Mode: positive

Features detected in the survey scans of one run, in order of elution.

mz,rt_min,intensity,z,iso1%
597.282,6.35,3.2e4,-,-
301.634,6.35,1.5e4,2,39
240.099,6.35,1.2e4,-,-
272.666,6.35,1.2e4,2,39
277.669,6.35,9.4e3,2,36
559.387,6.35,8.1e3,-,-
778.984,6.35,7.0e3,2,86
318.612,6.35,7.0e3,-,-
602.276,6.35,6.4e3,-,-
365.200,6.35,6.2e3,3,62
586.307,6.35,5.6e3,1,30
520.834,6.35,4.9e3,-,-
309.625,6.36,4.2e4,2,28
606.307,6.36,1.4e4,1,26
435.307,6.36,5.1e3,2,53
332.331,6.36,2.5e4,1,26
306.128,6.36,1.3e4,2,30
318.119,6.36,7.2e3,-,-
560.418,6.36,6.7e3,1,28
553.321,6.36,5.0e3,-,-
399.253,6.37,3.6e4,-,-
471.332,6.37,2.5e4,-,-
555.293,6.37,2.0e4,1,26
603.296,6.37,1.6e4,1,23
595.281,6.37,1.5e4,1,29
611.250,6.37,1.5e4,-,-
502.347,6.37,9.1e3,-,-
560.411,6.37,6.1e3,1,31
400.550,6.37,5.9e3,-,-
421.233,6.37,4.0e4,1,18
399.248,6.37,3.6e4,-,-
521.788,6.37,1.1e4,-,-
341.206,6.37,7.3e3,-,-
427.306,6.38,3.6e4,-,-
472.362,6.38,2.3e4,-,-
327.234,6.38,1.5e4,1,24
271.154,6.38,1.0e4,-,-
301.215,6.38,5.3e3,-,-
383.278,6.38,2.8e4,-,-
428.334,6.38,2.3e4,1,22
384.307,6.38,1.0e4,1,21
356.279,6.38,6.3e3,-,-
570.339,6.39,2.9e4,1,24
90.507,6.39,1.2e4,-,-
115.963,6.39,5.1e3,-,-
531.269,6.39,3.0e4,1,19
570.346,6.39,2.9e4,1,24
118.065,6.39,1.5e4,1,11
274.121,6.39,8.6e3,-,-
491.278,6.39,8.0e3,-,-
123.040,6.39,7.4e3,-,-
369.351,6.39,7.2e3,1,31
130.966,6.39,6.6e3,-,-
165.988,6.39,5.3e3,-,-
277.216,6.40,3.4e4,1,19
547.234,6.40,3.1e4,1,21
97.992,6.40,2.1e4,-,-
214.918,6.40,1.7e4,-,-
143.997,6.40,8.6e3,-,-
110.008,6.40,8.6e3,-,-
510.353,6.40,6.5e3,1,21
295.225,6.40,6.3e3,-,-
112.978,6.40,5.9e3,-,-
113.964,6.40,4.9e3,-,-
317.210,6.40,3.8e4,1,16
84.960,6.40,1.6e4,-,-
142.977,6.40,1.5e4,-,-
507.299,6.40,1.0e4,-,-
285.221,6.40,8.2e3,1,18
359.191,6.40,8.2e3,1,20
343.224,6.40,8.2e3,1,23
61.009,6.40,6.0e3,-,-
128.951,6.40,5.0e3,-,-
214.090,6.41,3.2e4,1,12
124.087,6.41,2.3e4,-,-
167.012,6.41,6.3e3,-,-
156.041,6.41,4.9e3,-,-
158.028,6.42,2.0e4,-,-
81.521,6.42,1.6e4,-,-
140.999,6.42,8.8e3,-,-
329.248,6.42,8.5e3,1,25
91.505,6.42,5.4e3,-,-
98.961,6.42,8.0e3,-,-
507.799,6.42,5.0e3,-,-
279.096,6.43,1.0e4,-,-
278.604,6.43,7.9e3,-,-
572.368,6.43,7.1e3,-,-
301.609,6.43,6.3e3,2,36
725.556,6.43,6.0e3,1,43
470.385,6.43,5.1e3,-,-
305.247,6.43,2.2e4,1,18
284.330,6.43,9.5e3,-,-
301.605,6.43,7.3e3,2,31
251.642,6.44,2.2e4,2,42
498.233,6.44,1.7e4,-,-
629.311,6.44,1.6e4,1,25
536.229,6.44,8.9e3,-,-
485.264,6.44,3.8e4,1,22
260.133,6.44,3.7e4,-,-
480.817,6.44,3.4e4,1,41
322.631,6.44,1.3e4,2,33
539.279,6.44,8.6e3,2,53
623.299,6.44,8.3e3,1,26
440.528,6.44,7.5e3,-,-
481.930,6.44,5.9e3,-,-
778.926,6.44,5.0e3,1,43
308.295,6.45,1.9e4,1,21
512.315,6.45,1.2e4,2,76
959.603,6.45,1.1e4,1,51
419.251,6.45,9.0e3,-,-
528.361,6.45,7.7e3,-,-
272.666,6.45,4.5e4,-,-
239.636,6.45,3.1e4,-,-
422.301,6.45,2.6e4,1,19
435.219,6.45,1.5e4,-,-
757.920,6.45,9.0e3,2,79
497.752,6.45,7.5e3,-,-
590.330,6.45,5.8e3,1,35
470.288,6.46,1.3e4,2,60
397.271,6.46,9.4e3,1,21
518.774,6.46,6.4e3,-,-
738.947,6.46,6.2e3,-,-
533.342,6.46,5.7e3,-,-
912.494,6.46,5.0e3,-,-
917.596,6.46,3.0e4,1,42
939.571,6.46,8.4e3,1,64
802.004,6.46,8.2e3,2,78
282.652,6.46,7.2e3,2,33
770.960,6.46,5.3e3,2,85
184.073,6.47,2.5e4,1,6
981.616,6.47,9.9e3,1,57
273.667,6.47,9.4e3,2,26
715.890,6.47,6.5e3,2,81
998.090,6.47,5.7e3,1,34
290.640,6.47,4.9e3,2,40
491.312,6.47,3.6e4,2,63
625.455,6.47,3.6e4,1,28
477.778,6.47,1.2e4,-,-
507.287,6.47,8.3e3,-,-
509.287,6.47,8.2e3,2,35
728.931,6.47,8.1e3,2,93
759.969,6.47,7.9e3,1,44
533.843,6.47,7.5e3,-,-
499.531,6.47,5.9e3,-,-
736.915,6.48,1.9e4,2,78
526.889,6.48,1.7e4,-,-
508.287,6.48,1.5e4,2,49
443.569,6.48,1.4e4,-,-
709.954,6.48,9.6e3,2,84
521.833,6.48,9.6e3,-,-
438.893,6.48,4.7e4,-,-
456.220,6.48,4.2e4,-,-
482.757,6.48,3.3e4,-,-
440.996,6.48,3.2e4,-,-
460.500,6.48,3.0e4,-,-
441.193,6.48,2.6e4,-,-
897.556,6.48,2.5e4,1,52
870.491,6.48,2.2e4,1,41
660.531,6.48,2.1e4,1,36
395.256,6.48,2.1e4,1,20
442.535,6.48,1.8e4,-,-
894.556,6.48,1.1e4,2,94
675.918,6.48,1.1e4,2,58
852.476,6.48,1.0e4,1,43
440.042,6.48,1.0e4,-,-
931.503,6.48,9.9e3,1,59
956.060,6.48,9.3e3,1,35
919.551,6.48,7.7e3,1,42
98.984,6.48,6.7e3,-,-
482.874,6.48,6.5e3,-,-
963.706,6.48,6.0e3,-,-
399.225,6.48,6.0e3,-,-
496.221,6.48,5.3e3,-,-
155.010,6.48,5.2e3,-,-
449.785,6.49,2.1e4,1,17
251.152,6.49,1.5e4,-,-
443.716,6.49,1.5e4,-,-
961.689,6.49,9.0e3,1,46
697.938,6.49,7.1e3,-,-
698.449,6.49,5.3e3,-,-
457.491,6.49,5.1e3,-,-
474.229,6.49,2.4e4,-,-
694.889,6.49,1.8e4,2,71
230.638,6.49,1.6e4,-,-
695.390,6.49,1.2e4,2,51
415.194,6.49,6.9e3,-,-
704.577,6.49,5.9e3,1,28
935.527,6.49,5.2e3,1,72
252.155,6.49,5.2e3,-,-
468.761,6.49,5.0e3,2,62
480.741,6.50,4.2e4,-,-
476.748,6.50,1.4e4,-,-
494.217,6.50,1.3e4,1,30
257.601,6.50,9.6e3,-,-
471.319,6.50,8.4e3,2,54
470.298,6.50,8.1e3,-,-
520.317,6.50,2.7e4,-,-
480.852,6.50,1.1e4,-,-
451.212,6.50,9.8e3,-,-
530.323,6.50,7.3e3,-,-
566.317,6.50,5.9e3,-,-
522.251,6.52,2.1e4,-,-
506.275,6.52,1.6e4,-,-
327.289,6.52,7.4e3,-,-
268.656,6.52,6.7e3,-,-
548.372,6.52,1.3e4,1,31
564.297,6.52,1.2e4,1,28
539.239,6.52,8.3e3,-,-
459.247,6.52,7.6e3,-,-
562.246,6.52,6.0e3,-,-
443.256,6.52,5.8e3,-,-
625.391,6.52,5.4e3,1,60
594.353,6.53,3.2e4,1,28
303.231,6.53,2.1e4,-,-
468.308,6.53,2.1e4,-,-
305.662,6.53,1.1e4,-,-
427.306,6.53,5.7e3,-,-
300.992,6.53,7.5e3,-,-
498.231,6.53,5.8e3,-,-
363.319,6.53,4.9e3,-,-
274.656,6.54,2.2e4,-,-
629.313,6.54,1.1e4,1,30
473.264,6.54,6.8e3,-,-
305.247,6.55,1.9e4,1,19
406.276,6.55,1.9e4,1,20
399.177,6.55,7.5e3,1,19
275.158,6.55,6.1e3,-,-
259.150,6.55,5.0e3,-,-
361.234,6.56,1.5e4,-,-
371.099,6.56,5.2e3,-,-
355.068,6.56,5.0e3,-,-
411.094,6.56,1.1e4,-,-
289.658,6.56,8.0e3,-,-
123.040,6.56,7.2e3,-,-
581.307,6.57,2.2e4,-,-
342.334,6.57,6.6e3,1,26
97.992,6.57,1.8e4,-,-
637.265,6.57,1.5e4,1,24
444.331,6.57,1.5e4,-,-
452.372,6.57,6.5e3,1,29
130.966,6.57,5.2e3,-,-
621.298,6.58,1.4e4,1,28
319.137,6.58,1.0e4,-,-
563.297,6.58,7.5e3,-,-
327.243,6.58,5.8e3,-,-
582.310,6.58,5.2e3,-,-
81.521,6.59,1.7e4,-,-
326.378,6.59,5.4e3,1,23
512.308,6.60,1.2e4,2,66
518.320,6.60,1.2e4,-,-
270.609,6.61,1.2e4,-,-
461.230,6.61,7.3e3,-,-
343.223,6.62,2.2e4,1,22
482.235,6.62,1.6e4,-,-
252.643,6.62,1.0e4,-,-
310.310,6.62,8.6e3,1,21
464.814,6.62,3.3e4,-,-
483.288,6.62,2.9e4,2,56
292.300,6.62,2.4e4,1,21
243.644,6.62,1.8e4,1,25
465.714,6.62,1.1e4,-,-
441.207,6.62,1.1e4,1,20
446.303,6.62,7.7e3,-,-
565.253,6.62,7.7e3,1,25
244.149,6.62,7.3e3,-,-
965.555,6.62,6.6e3,-,-
414.361,6.62,6.1e3,1,25
440.410,6.62,5.7e3,1,34
390.275,6.62,5.0e3,1,33
358.367,6.63,2.1e4,1,24
443.249,6.63,1.4e4,-,-
505.318,6.63,1.0e4,2,54
780.539,6.63,8.1e3,-,-
520.233,6.63,8.0e3,1,43
965.565,6.63,6.9e3,1,53
321.243,6.63,4.9e3,-,-
508.604,6.63,1.5e4,-,-
525.309,6.63,1.1e4,2,37
265.676,6.63,6.8e3,-,-
471.286,6.63,6.3e3,-,-
528.343,6.64,1.6e4,-,-
592.329,6.64,6.4e3,1,33
586.326,6.64,5.6e3,-,-
293.663,6.64,3.6e4,2,29
272.659,6.64,1.1e4,-,-
494.319,6.64,6.3e3,-,-
632.320,6.64,5.7e3,1,34
548.608,6.64,5.6e3,-,-
490.290,6.65,2.2e4,1,22
253.633,6.65,2.1e4,2,25
368.352,6.65,1.3e4,-,-
468.527,6.65,1.0e4,-,-
463.212,6.65,9.1e3,-,-
450.295,6.66,2.3e4,1,19
369.351,6.66,7.8e3,1,23
736.478,6.66,6.7e3,-,-
473.264,6.67,1.2e4,-,-
617.310,6.67,5.5e3,-,-
510.762,6.68,9.8e3,-,-
316.632,6.68,9.4e3,2,30
492.344,6.68,7.3e3,-,-
529.332,6.68,6.6e3,2,52
611.297,6.68,6.4e3,-,-
594.305,6.68,2.3e4,1,30
283.661,6.68,1.2e4,-,-
506.324,6.69,2.1e4,1,30
331.262,6.69,1.1e4,1,24
506.808,6.69,5.6e3,-,-
692.457,6.70,6.6e3,1,44
305.269,6.70,3.5e4,1,16
371.274,6.70,2.8e4,1,17
151.096,6.70,7.7e3,-,-
350.325,6.71,2.2e4,1,19
284.226,6.71,2.0e4,1,12
349.295,6.71,1.4e4,-,-
464.703,6.72,2.5e4,-,-
483.287,6.72,1.1e4,2,56
464.814,6.72,7.4e3,1,24
441.211,6.72,7.3e3,1,19
474.294,6.73,3.1e4,1,24
228.233,6.73,2.6e4,-,-
530.359,6.73,2.1e4,-,-
243.644,6.73,1.0e4,1,25
678.476,6.73,6.0e3,1,45
452.530,6.73,2.4e4,-,-
490.262,6.73,1.4e4,1,22
447.219,6.73,1.3e4,1,22
725.554,6.73,1.3e4,-,-
477.287,6.73,8.0e3,2,59
280.300,6.73,6.9e3,1,21
648.434,6.73,6.1e3,1,35
245.635,6.74,2.8e4,2,25
426.357,6.74,7.7e3,-,-
533.382,6.74,6.9e3,-,-
528.340,6.74,6.5e3,-,-
506.359,6.74,3.1e4,1,23
494.357,6.74,2.1e4,1,23
634.449,6.75,8.7e3,1,36
319.225,6.76,5.5e3,1,22
604.404,6.76,6.0e3,1,35
590.425,6.77,1.0e4,1,30
61.008,6.77,6.2e3,-,-
184.003,6.77,5.8e3,-,-
142.977,6.78,1.6e4,-,-
214.090,6.78,3.6e4,-,-
143.996,6.78,9.1e3,-,-
546.398,6.79,1.1e4,1,31
677.339,6.79,9.6e3,1,37
536.371,6.80,4.0e4,-,-
537.362,6.80,1.1e4,-,-
534.390,6.80,1.0e4,1,24
110.008,6.80,1.0e4,-,-
512.305,6.80,8.6e3,1,22
264.644,6.80,5.8e3,-,-
349.273,6.80,5.0e3,-,-
372.284,6.80,5.0e3,-,-
158.028,6.80,2.2e4,-,-
394.272,6.80,1.6e4,1,26
167.012,6.80,6.5e3,-,-
125.087,6.80,6.0e3,-,-
502.374,6.81,7.1e3,-,-
532.383,6.81,3.2e4,1,25
112.978,6.81,6.3e3,-,-
644.375,6.82,1.3e4,1,30
331.262,6.82,1.1e4,1,21
419.275,6.83,7.1e3,-,-
463.301,6.83,6.4e3,-,-
507.267,6.84,1.2e4,-,-
360.361,6.84,8.9e3,1,31
558.353,6.84,7.4e3,-,-
262.123,6.84,7.1e3,2,25
303.232,6.84,6.7e3,1,19
447.218,6.85,3.0e4,1,17
313.272,6.85,1.6e4,1,21
523.234,6.85,9.8e3,1,28
471.288,6.85,7.2e3,2,61
470.233,6.85,7.0e3,-,-
508.238,6.85,5.6e3,-,-
298.309,6.85,5.1e3,-,-
490.261,6.85,3.2e4,1,19
452.696,6.85,1.5e4,-,-
280.300,6.85,1.5e4,1,19
450.355,6.85,1.2e4,1,23
553.255,6.85,5.4e3,-,-
431.250,6.85,5.4e3,1,23
574.386,6.86,1.6e4,1,29
596.368,6.86,8.3e3,1,30
267.665,6.86,6.2e3,2,32
324.290,6.86,1.4e4,1,21
346.271,6.86,1.1e4,1,21
348.286,6.86,6.1e3,1,24
496.373,6.87,3.1e4,1,21
518.357,6.87,1.1e4,1,20
370.272,6.87,1.0e4,-,-
516.346,6.87,9.7e3,1,24
486.292,6.87,8.0e3,2,50
494.360,6.87,2.8e4,1,24
725.554,6.87,2.3e4,-,-
806.563,6.87,4.9e3,1,41
480.308,6.88,5.9e3,-,-
